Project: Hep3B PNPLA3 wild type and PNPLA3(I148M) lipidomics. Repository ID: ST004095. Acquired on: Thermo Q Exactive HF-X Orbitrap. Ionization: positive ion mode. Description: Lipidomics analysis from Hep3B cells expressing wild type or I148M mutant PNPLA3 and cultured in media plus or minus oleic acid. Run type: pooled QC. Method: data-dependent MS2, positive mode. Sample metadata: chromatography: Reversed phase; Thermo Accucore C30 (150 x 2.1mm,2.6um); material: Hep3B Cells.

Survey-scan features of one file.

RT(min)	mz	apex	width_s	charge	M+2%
10.92	807.6155	3.4e5	3	-	-
10.92	712.0518	1.8e6	11	-	-
10.92	701.0861	1.6e6	12	-	-
10.92	758.3860	1.4e6	5	-	-
10.92	770.7312	1.4e6	5	-	-
10.92	1570.0818	1.1e6	5	1	-
10.92	713.0675	7.9e5	11	-	-
10.92	702.0771	7.6e5	11	2	-
10.92	771.7463	6.9e5	5	-	-
10.92	759.3759	6.6e5	5	-	-
10.92	737.6406	6.2e5	4	-	-
10.92	787.5052	5.8e5	5	-	-
10.92	1435.1229	5.3e5	5	-	-
10.92	758.7128	5.2e5	3	-	-
10.92	792.5809	4.2e5	3	-	-
10.92	1486.0772	2.9e5	4	-	-
10.93	601.5187	7.3e5	4	1	-
10.93	1546.0788	6.8e5	8	1	-
10.93	1566.1376	5.6e5	7	-	-
10.93	1518.0496	3.8e5	6	-	-
10.94	302.7922	1.5e6	3	-	-
10.94	520.5085	1.3e6	3	1	-
10.94	1468.1063	8.8e5	13	-	-
10.94	302.7837	8.1e5	3	-	-
10.94	866.5701	3.2e5	3	-	-
10.95	820.5848	1.1e6	9	1	-
10.95	714.5054	8.0e5	5	-	-
10.95	1494.1063	6.0e5	8	-	-
10.95	824.5410	4.4e5	3	-	-
10.95	653.5478	3.7e5	3	-	-
10.95	1891.8383	6.3e5	3	-	-
10.96	610.1851	3.7e5	7	-	-
10.96	1622.1127	3.6e5	2	-	-
10.97	1500.0795	5.8e5	5	-	-
10.98	302.7890	1.0e6	5	-	-
10.98	1875.8550	7.1e5	6	-	-
10.98	682.6512	4.4e5	3	-	-
10.99	732.6957	8.0e5	5	-	-
10.99	1486.0808	4.2e5	4	-	-
10.99	664.4908	7.8e5	6	-	-
10.99	1488.0944	5.8e5	10	-	-
11.00	653.5444	5.7e5	6	-	-
11.01	755.5392	2.7e6	17	-	-
11.02	797.0673	1.3e6	8	-	-
11.02	784.0884	1.3e6	8	-	-
11.02	740.4075	8.7e5	15	-	-
11.02	1889.3615	7.6e5	5	-	-
11.02	798.0839	6.9e5	7	-	-
11.03	627.5336	9.9e5	5	-	-
11.03	732.9210	9.2e5	15	-	-
11.03	904.5881	8.2e5	6	1	-
11.03	770.5069	7.9e5	21	-	-
11.03	628.5383	7.1e5	8	-	-
11.03	785.0791	7.0e5	9	-	-
11.03	1917.3471	5.0e5	3	-	-
11.03	523.4714	3.7e5	2	-	-
11.04	812.5189	9.2e5	6	-	-
11.04	1547.0840	7.5e5	4	-	-
11.05	731.5403	6.5e5	4	-	-
11.05	1464.9932	4.8e5	8	-	-
11.06	1917.8525	7.4e5	5	-	-
11.06	1701.0910	6.0e5	2	-	-
11.06	732.4538	1.5e6	21	-	-
11.06	1598.1104	5.1e5	5	-	-
11.07	214.6140	1.4e6	14	-	-
11.07	911.5642	1.3e6	5	-	-
11.07	722.5096	5.8e5	7	-	-
11.07	1487.0823	4.0e5	5	-	-
11.08	1643.1076	1.4e6	4	1	-
11.08	302.7849	9.5e5	8	-	-
11.08	1539.1145	5.9e5	5	-	-
11.09	739.3912	2.8e6	18	-	-
11.09	728.7799	7.6e5	15	-	-
11.10	727.7895	2.6e6	19	-	-
11.10	782.5015	1.7e6	9	-	-
11.10	777.2061	1.5e6	9	-	-
11.10	732.4314	1.0e6	10	-	-
11.10	1489.0989	8.3e5	8	-	-
11.10	302.8000	7.6e5	4	-	-
11.10	885.6205	6.5e5	10	-	-
11.10	782.6529	2.3e6	11	-	-
11.10	790.0160	1.6e6	9	-	-
11.11	805.5538	1.5e6	7	-	-
11.11	678.5433	7.0e5	7	-	-
11.12	782.9661	5.2e5	7	-	-
11.13	783.6569	1.3e6	3	-	-
11.13	884.6141	1.2e6	9	-	-
11.13	732.4100	8.5e5	9	2	-
11.13	1544.1411	6.1e5	8	-	-
11.13	782.1623	5.1e5	7	-	-
11.13	783.4875	1.2e6	9	-	-
11.13	791.0314	4.5e5	5	-	-
11.14	302.7912	1.4e6	3	-	-
11.14	717.5873	6.3e5	11	-	-
11.14	706.5016	6.0e5	4	-	-
11.15	804.5494	2.9e6	8	-	-
11.15	786.5788	1.7e6	8	-	-
11.15	752.5185	1.6e6	3	1	-
11.15	854.5744	1.2e6	11	1	-
11.15	748.5253	6.1e5	7	-	-
